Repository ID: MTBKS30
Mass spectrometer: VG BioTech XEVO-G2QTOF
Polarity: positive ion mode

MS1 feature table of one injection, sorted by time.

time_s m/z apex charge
207 186.957 3.5e2 -
207 175.071 3.1e2 -
207 177.055 5.4e2 -
207 470.162 3.2e2 -
207 387.206 4.2e2 -
207 611.164 3.9e2 1
207 707.179 3.1e2 -
207 209.149 3.9e2 -
207 147.116 3.9e2 -
207 342.143 3.7e2 -
207 140.107 3.4e2 -
207 611.158 6.6e2 -
207 182.985 3.8e2 -
208 470.154 3.2e2 -
208 113.059 3.9e2 -
208 242.166 3.0e2 -
208 355.098 6.0e2 -
208 611.166 7.6e2 -
208 426.159 6.1e2 -
208 179.143 4.4e2 -
208 440.106 3.7e2 -
208 148.061 3.1e2 -
208 190.135 3.1e2 -
208 95.086 4.5e2 -
208 190.130 3.6e2 -
208 119.085 3.2e2 -
209 151.148 2.9e2 -
209 113.061 3.4e2 -
209 123.081 3.4e2 -
209 182.981 3.3e2 -
209 709.198 3.1e2 -
209 595.156 6.9e2 -
209 432.260 6.6e2 -
209 209.152 4.8e2 -
209 179.036 4.3e2 -
209 421.141 3.1e2 -
209 165.127 5.1e2 -
209 147.118 3.6e2 -
209 127.076 3.0e2 -
209 325.070 3.1e2 -
210 164.043 3.4e2 -
210 215.074 3.1e2 -
210 596.160 3.5e2 -
210 241.158 3.4e2 -
210 111.019 4.0e2 -
210 425.156 7.4e2 -
211 387.196 3.7e2 -
211 130.970 3.7e2 -
211 165.049 3.4e2 -
211 158.004 3.0e2 -
211 237.181 3.2e2 -
211 273.076 3.5e2 -
211 237.187 7.9e2 -
211 215.075 3.2e2 -
211 355.102 5.7e2 -
212 474.175 3.5e2 -
213 645.161 3.3e2 -
213 359.172 7.0e2 1
213 182.985 3.8e2 -
213 173.133 3.4e2 -
214 181.051 4.5e2 -
214 355.103 4.6e2 -
214 175.148 5.6e2 -
214 141.957 2.9e2 -
214 319.079 3.5e2 -
214 169.978 4.8e2 -
214 463.156 3.1e2 -
214 359.166 3.1e2 -
215 164.042 7.3e2 -
215 345.134 4.2e2 -
215 173.131 2.9e2 -
215 186.959 3.5e2 -
215 164.037 3.4e2 -
215 240.157 4.2e2 -
215 171.991 3.5e2 -
216 401.160 4.8e2 -
216 265.108 4.0e2 -
216 182.989 3.2e2 -
216 345.133 3.0e2 -
216 225.148 3.1e2 -
216 205.087 3.1e2 -
216 342.137 3.1e2 -
216 128.950 5.0e2 -
216 224.168 3.8e2 -
217 224.163 3.9e2 -
217 342.130 4.6e2 -
218 130.966 6.4e2 -
218 224.166 5.8e2 -
220 186.955 4.9e2 -
220 391.070 3.1e2 -
220 935.222 3.0e2 -
220 493.582 4.9e2 -
221 391.080 3.1e2 -
221 181.122 2.9e2 -
221 369.124 5.4e2 -
221 465.098 4.1e2 -
221 449.109 3.9e2 -
221 182.983 4.5e2 -
221 186.957 4.0e2 -
222 477.226 3.6e2 -
222 110.021 5.4e2 -
222 202.124 4.5e2 -
222 465.106 4.8e2 -
222 172.098 3.8e2 -
222 935.258 3.0e2 -
223 210.150 5.6e2 -
223 128.106 3.5e2 -
223 182.983 3.0e2 -
223 934.252 7.4e2 -
223 935.269 3.1e2 -
223 158.004 2.9e2 -
223 177.060 3.3e2 -
224 527.617 3.4e2 -
224 443.222 3.6e2 -
224 128.950 3.6e2 -
224 920.249 2.9e2 -
224 443.214 2.9e2 -
224 611.145 3.1e2 -
225 527.613 3.8e2 -
225 110.019 4.2e2 -
225 169.978 4.0e2 -
225 391.072 3.1e2 -
225 373.067 3.4e2 -
225 186.960 2.9e2 -
225 111.018 3.3e2 -
225 934.228 5.2e2 -
225 934.282 3.8e2 1
225 391.078 3.1e2 -
225 919.221 3.2e2 -
226 526.611 3.8e2 -
226 186.956 3.4e2 -
226 433.146 6.1e2 -
226 517.137 5.2e2 -
226 933.279 5.6e2 1
226 110.022 3.6e2 -
226 169.978 3.3e2 -
227 207.138 5.6e2 -
227 137.095 5.6e2 -
227 919.238 3.9e2 -
227 517.141 3.8e2 -
227 226.170 6.3e2 -
227 932.251 7.0e2 -
227 465.108 2.9e2 -
227 207.135 5.2e2 -
227 110.020 3.5e2 -
228 182.983 3.6e2 -
228 611.171 3.1e2 -
228 165.055 7.8e2 -
228 137.093 3.0e2 -
228 207.144 3.1e2 -
228 412.214 3.0e2 -
228 572.276 4.7e2 1
228 169.976 3.9e2 -
229 165.052 5.9e2 -
229 359.179 4.5e2 -
229 378.061 3.1e2 -
229 128.951 4.7e2 -
229 137.098 3.4e2 -
229 517.131 4.2e2 -
229 165.056 3.8e2 -
229 182.985 3.6e2 -
229 110.023 3.6e2 -
229 934.257 4.2e2 -
229 209.158 3.5e2 -
229 359.170 7.9e2 -
229 917.221 4.0e2 -
229 171.992 3.3e2 -
230 651.227 6.8e2 -
230 933.256 5.8e2 -
230 186.957 4.2e2 -
230 285.134 4.1e2 -
230 209.154 3.9e2 -
230 917.254 6.1e2 -
230 169.978 4.8e2 -
231 130.965 5.6e2 -
231 649.218 3.4e2 -
231 325.067 3.8e2 -
231 283.063 3.1e2 -
231 572.275 7.1e2 -
231 446.184 5.8e2 -
231 110.020 5.7e2 -
231 199.988 2.9e2 -
231 916.268 6.2e2 -
232 649.228 5.3e2 -
232 517.132 5.9e2 -
232 197.121 3.5e2 -
232 128.952 3.4e2 -
232 130.969 4.8e2 -
232 446.173 3.3e2 -
233 517.119 5.6e2 -
233 128.949 3.6e2 -
233 123.079 4.1e2 -
233 111.020 6.7e2 -
233 147.042 6.0e2 -
233 128.952 4.1e2 -
233 182.984 3.4e2 -
233 324.179 3.0e2 -
233 110.020 5.3e2 -
233 777.263 3.4e2 -
234 343.082 4.2e2 -
234 916.259 3.8e2 -
234 123.081 3.6e2 -
234 535.146 6.0e2 1
234 514.149 4.5e2 -
234 315.139 7.3e2 1
234 186.955 4.6e2 -
235 627.172 7.3e2 -
235 649.199 3.3e2 -
235 325.060 3.2e2 -
235 343.080 5.2e2 -
235 613.185 5.0e2 -
235 628.169 3.7e2 -
235 343.084 4.1e2 1
235 325.054 4.0e2 -
235 301.035 3.1e2 -
235 207.138 5.5e2 -
236 128.949 4.1e2 -
236 649.107 3.2e2 -
236 476.187 5.3e2 -
236 182.984 3.6e2 -
237 535.146 3.4e2 -
237 363.144 7.7e2 -
237 163.133 6.5e2 -
237 370.243 3.7e2 -
237 371.203 4.5e2 -
237 476.194 6.1e2 -
237 128.950 4.1e2 -
237 223.133 3.6e2 -
237 169.977 4.5e2 -
237 154.989 3.3e2 -
237 137.096 3.5e2 -
238 163.135 4.5e2 -
238 253.145 2.9e2 -
238 476.186 4.9e2 -
238 363.136 3.7e2 1
238 137.098 3.1e2 -
239 345.156 5.1e2 -
239 186.958 4.8e2 -
239 206.081 4.3e2 -
239 177.058 3.1e2 -
239 345.147 7.4e2 -
240 314.145 3.3e2 -
240 111.020 6.8e2 -
240 506.197 3.9e2 -
240 343.081 6.0e2 -
240 544.156 5.4e2 1
240 544.164 4.4e2 1
240 199.984 3.1e2 -
240 207.138 4.6e2 -
241 582.162 5.4e2 1
241 128.952 3.7e2 -
241 219.099 5.3e2 -
241 446.181 3.3e2 -
241 226.181 6.8e2 -
241 182.984 3.9e2 -
241 611.157 3.7e2 1
241 186.957 4.5e2 -
242 177.052 3.2e2 -
242 733.734 4.9e2 -
242 219.102 6.3e2 -
242 733.918 5.7e2 -
242 777.253 6.9e2 -
242 734.136 5.1e2 -
242 284.129 7.9e2 1
242 733.720 5.6e2 -
242 572.270 5.2e2 -
242 917.394 4.3e2 -
242 734.318 4.0e2 -
242 733.530 3.6e2 -
242 611.169 3.0e2 -
242 186.959 2.9e2 -
242 734.122 4.5e2 -
242 917.149 4.4e2 -
243 130.966 5.9e2 -
243 449.110 3.4e2 -
243 147.044 3.4e2 -
243 733.931 5.7e2 -
243 163.039 7.1e2 -
243 777.265 6.1e2 -
243 183.196 3.4e2 -
243 917.661 3.2e2 -
243 186.956 4.9e2 -
244 606.283 3.5e2 -
244 224.167 3.0e2 -
244 761.264 4.5e2 -
244 272.542 5.5e2 -
244 183.193 3.4e2 -
244 761.252 3.1e2 -
245 302.042 6.1e2 -
245 484.078 3.0e2 -
245 302.038 5.6e2 -
245 272.544 4.6e2 -
245 504.055 3.1e2 1
245 397.993 3.1e2 1
245 476.195 5.6e2 -
246 468.110 3.4e2 -
246 607.279 6.4e2 -
246 448.100 3.1e2 -
246 171.992 3.0e2 -
246 301.032 7.8e2 -
246 154.990 3.0e2 -
246 302.033 3.0e2 -
247 209.153 5.4e2 -
247 503.055 4.8e2 -
247 448.105 5.4e2 -
248 182.986 3.0e2 -
248 133.101 3.6e2 -
248 899.217 3.1e2 -
248 448.100 7.8e2 -
248 899.203 3.6e2 -
248 191.143 6.9e2 -
248 169.978 3.7e2 -
249 643.178 4.2e2 -
249 476.193 5.1e2 -
249 314.139 4.9e2 -
249 452.118 6.3e2 -
249 209.158 3.6e2 -
249 288.057 7.6e2 -
249 466.110 4.7e2 1
249 625.159 2.9e2 1
250 821.284 4.2e2 -
250 130.966 5.1e2 -
250 839.309 3.1e2 -
250 839.296 5.6e2 1
250 304.058 3.5e2 -
250 643.171 4.5e2 -
251 595.160 6.3e2 -
251 653.159 3.2e2 -
251 821.298 4.6e2 1
252 315.136 3.6e2 -
252 613.202 3.3e2 -
252 671.160 4.2e2 1
252 163.039 3.9e2 -
252 613.190 3.7e2 -
252 834.292 6.5e2 -
252 836.280 3.0e2 -
252 201.150 4.0e2 -
252 186.956 4.5e2 -
252 169.982 3.0e2 -
253 835.289 3.8e2 -
253 169.977 4.6e2 -
253 451.118 4.3e2 -
253 171.993 3.5e2 -
253 128.951 5.3e2 -
253 506.205 7.7e2 1
254 112.018 3.6e2 -
254 182.985 4.2e2 -
254 163.040 4.2e2 -
254 304.053 2.9e2 -
254 435.174 3.0e2 -
255 625.191 3.6e2 -
255 834.287 2.9e2 -
255 110.020 5.1e2 -
255 128.949 4.5e2 -
255 625.179 3.4e2 -
256 186.959 3.7e2 -
256 197.116 5.3e2 -
256 109.101 2.9e2 -
256 151.112 5.4e2 -
256 236.138 3.9e2 -
257 450.107 5.1e2 -
257 610.148 4.4e2 -
257 128.952 2.9e2 -
257 611.162 4.2e2 -
257 236.148 4.2e2 -
257 450.115 4.1e2 -
257 237.154 3.0e2 -
257 197.114 4.0e2 -
257 547.215 3.5e2 -
257 255.160 3.1e2 -
257 128.949 4.1e2 -
258 501.209 3.9e2 1
258 225.147 3.2e2 -
258 611.165 7.2e2 1
258 551.101 6.3e2 -
258 511.196 5.7e2 -
258 530.207 4.4e2 1
259 591.157 3.2e2 -
259 237.150 3.2e2 -
259 163.038 3.7e2 -
259 650.228 4.2e2 1
259 530.221 3.8e2 -
259 141.090 3.2e2 -
260 401.159 4.9e2 -
260 169.979 4.0e2 -
260 401.169 4.1e2 -
260 511.205 3.2e2 -
260 637.170 5.3e2 -
260 655.173 5.6e2 1
260 483.192 3.6e2 -
261 655.156 3.4e2 -
261 182.986 3.0e2 -
261 450.111 3.0e2 -
261 416.259 2.9e2 -
261 303.055 4.3e2 -
261 154.990 3.1e2 -
261 483.206 4.0e2 -
262 405.130 4.2e2 -
262 128.951 4.8e2 -
262 342.134 4.5e2 -
